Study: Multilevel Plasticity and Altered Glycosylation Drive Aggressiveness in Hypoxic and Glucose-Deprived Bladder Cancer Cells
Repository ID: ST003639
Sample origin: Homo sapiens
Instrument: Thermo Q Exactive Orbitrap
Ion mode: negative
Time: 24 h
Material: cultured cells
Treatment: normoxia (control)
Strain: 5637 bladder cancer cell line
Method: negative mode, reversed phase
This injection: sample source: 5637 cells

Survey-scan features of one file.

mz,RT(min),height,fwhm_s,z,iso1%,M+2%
444.0341,0.88,2.3e6,5,-,-,-
448.0187,0.88,2.0e6,4,-,-,-
365.0514,0.88,2.0e6,4,-,-,-
302.0526,0.88,1.8e6,5,-,-,-
147.0292,0.88,1.2e6,4,-,-,-
466.0159,0.88,1.1e6,5,-,-,-
308.0821,0.88,1.1e6,4,-,-,-
203.7990,0.88,1.1e6,15,-,-,-
421.0067,0.88,1.0e6,7,-,-,-
190.9728,0.88,8.4e5,5,-,-,-
286.9260,0.88,8.4e5,5,-,-,-
342.0452,0.88,7.9e5,5,-,-,-
197.7985,0.88,7.7e5,14,-,-,-
524.0141,0.88,7.7e5,4,-,-,-
174.0404,0.88,7.5e5,4,-,-,-
195.8109,0.90,1.0e8,18,-,-,-
193.8155,0.90,6.0e6,20,-,-,-
197.8175,0.90,7.8e5,11,-,-,-
229.0121,0.92,7.9e6,15,-,-,-
216.9285,0.92,6.8e6,15,-,-,-
274.8879,0.92,3.1e6,13,-,-,-
198.9177,0.92,2.2e6,15,-,-,-
336.8883,0.92,2.1e6,12,-,-,-
144.8690,0.92,1.3e6,14,-,-,-
146.8661,0.92,1.3e6,17,-,-,-
276.8848,0.92,1.1e6,13,-,-,-
159.8446,0.92,1.0e6,18,-,-,-
232.9027,0.92,9.9e5,12,-,-,-
224.8664,0.92,7.5e5,6,-,-,-
146.9824,0.92,7.1e5,11,-,-,-
96.9685,0.94,4.8e7,10,-,-,-
89.0233,0.94,1.3e7,7,1,3,-
194.9465,0.94,6.9e6,11,-,-,-
176.9356,0.94,5.3e6,11,-,-,-
78.9579,0.94,3.9e6,17,-,-,-
314.9063,0.94,2.5e6,11,-,-,-
206.8698,0.94,1.1e6,14,-,-,-
224.8395,0.94,8.7e5,14,-,-,-
394.8471,0.94,8.2e5,12,-,-,-
326.9898,0.94,7.5e5,10,-,-,-
